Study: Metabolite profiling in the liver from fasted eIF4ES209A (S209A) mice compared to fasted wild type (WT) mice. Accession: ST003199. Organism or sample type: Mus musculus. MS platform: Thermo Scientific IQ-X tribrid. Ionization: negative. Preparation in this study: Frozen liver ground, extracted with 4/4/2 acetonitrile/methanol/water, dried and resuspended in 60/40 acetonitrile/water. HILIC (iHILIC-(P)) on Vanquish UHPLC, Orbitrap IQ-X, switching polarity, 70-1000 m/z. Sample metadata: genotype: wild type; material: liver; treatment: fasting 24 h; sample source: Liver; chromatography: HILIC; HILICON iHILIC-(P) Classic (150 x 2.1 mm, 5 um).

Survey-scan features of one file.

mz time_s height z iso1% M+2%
78.959 524 2.6e6 1 0 -
426.022 524 1.6e6 1 11 3
292.923 524 5.8e5 1 0 3
330.575 524 3.6e5 2 25 -
662.157 524 3.2e5 1 28 11
333.059 524 2.7e5 1 10 3
133.014 534 6.0e6 1 4 1
115.004 534 1.2e6 1 4 1
89.024 535 3.2e5 - - -
196.895 535 2.2e5 - - -
78.959 537 1.3e6 - - -
135.030 538 2.5e6 1 4 1
207.015 538 6.6e5 1 7 2
423.022 538 4.3e5 1 15 4
259.022 538 2.5e5 1 8 2
195.992 540 6.3e5 1 4 4
124.007 540 3.7e5 1 2 4
91.022 540 2.5e5 - - -
152.002 540 2.4e5 1 4 5
152.986 542 9.1e5 1 3 4
445.053 543 7.3e5 1 13 3
629.134 546 3.6e5 1 23 6
289.033 548 5.4e5 1 8 2
96.970 551 1.5e6 - - -
565.047 554 2.4e6 1 17 5
282.020 554 2.3e5 1 5 -
668.147 554 2.1e5 1 23 7
195.051 557 2.6e5 1 6 -
78.959 562 3.6e5 - - -
209.030 562 2.3e5 1 7 -
362.050 563 2.8e6 1 11 2
135.030 563 1.0e6 1 4 -
89.024 563 3.0e5 1 4 3
135.030 568 8.0e5 - - -
168.981 568 5.1e5 1 3 4
89.024 568 3.2e5 - - -
402.995 568 1.9e5 1 10 3
259.022 569 2.0e5 1 7 -
505.988 574 3.8e5 1 12 3
146.046 581 8.5e5 1 5 -
190.036 581 4.1e5 1 6 -
128.035 581 3.2e5 1 5 -
742.067 584 7.7e5 1 26 7
184.986 584 3.4e5 1 4 -
309.506 584 1.7e5 1 5 -
259.022 585 2.3e5 1 6 -
88.988 587 7.4e5 1 2 -
138.971 587 4.9e5 1 2 4
325.520 587 4.4e5 1 5 -
652.046 587 4.4e5 1 20 6
94.981 587 1.8e5 - - -
351.057 588 1.6e6 1 14 3
96.960 590 1.1e6 - - -
194.927 593 3.6e6 - - -
96.960 595 5.7e6 1 0 6
196.923 595 3.2e5 - - -
709.112 598 3.5e5 1 26 19
611.144 599 3.7e6 1 25 11
305.069 599 2.4e6 2 26 -
306.067 599 1.8e5 2 26 -
173.009 601 3.2e5 1 6 -
129.019 601 2.1e5 1 5 -
78.959 604 2.8e5 - - -
166.975 604 1.7e5 - - -
96.970 606 4.4e5 - - -
91.022 606 3.6e5 - - -
535.084 610 9.4e5 2 41 -
356.387 610 1.8e5 3 39 -
191.019 612 6.3e6 1 7 1
111.009 612 1.0e6 1 5 1
89.024 620 2.8e5 - - -
175.025 624 2.4e5 1 6 -
205.035 628 1.5e6 1 8 1
91.022 631 4.1e5 - - -
165.019 635 2.7e5 - - -
121.041 643 1.7e5 - - -
116.929 645 4.4e5 - - -
89.024 651 3.0e5 - - -
131.082 667 2.0e5 1 6 -
116.929 669 4.8e5 - - -
194.906 670 1.9e5 - - -
89.024 673 3.0e5 - - -
116.928 675 5.2e5 - - -
91.022 675 4.4e5 - - -
116.929 689 4.6e5 - - -
89.024 697 3.1e5 - - -
91.022 699 4.6e5 - - -
91.022 708 4.5e5 - - -
91.022 715 4.2e5 - - -
145.098 719 9.9e5 1 7 -
224.165 719 1.8e5 1 15 -
89.024 721 2.8e5 - - -
89.024 724 3.0e5 - - -
89.024 737 2.9e5 - - -
91.022 738 4.6e5 - - -
89.024 745 3.0e5 - - -
116.928 756 5.6e5 - - -
118.942 761 4.3e5 1 2 -
238.891 762 3.1e6 1 0 2
118.942 764 3.7e5 1 2 -
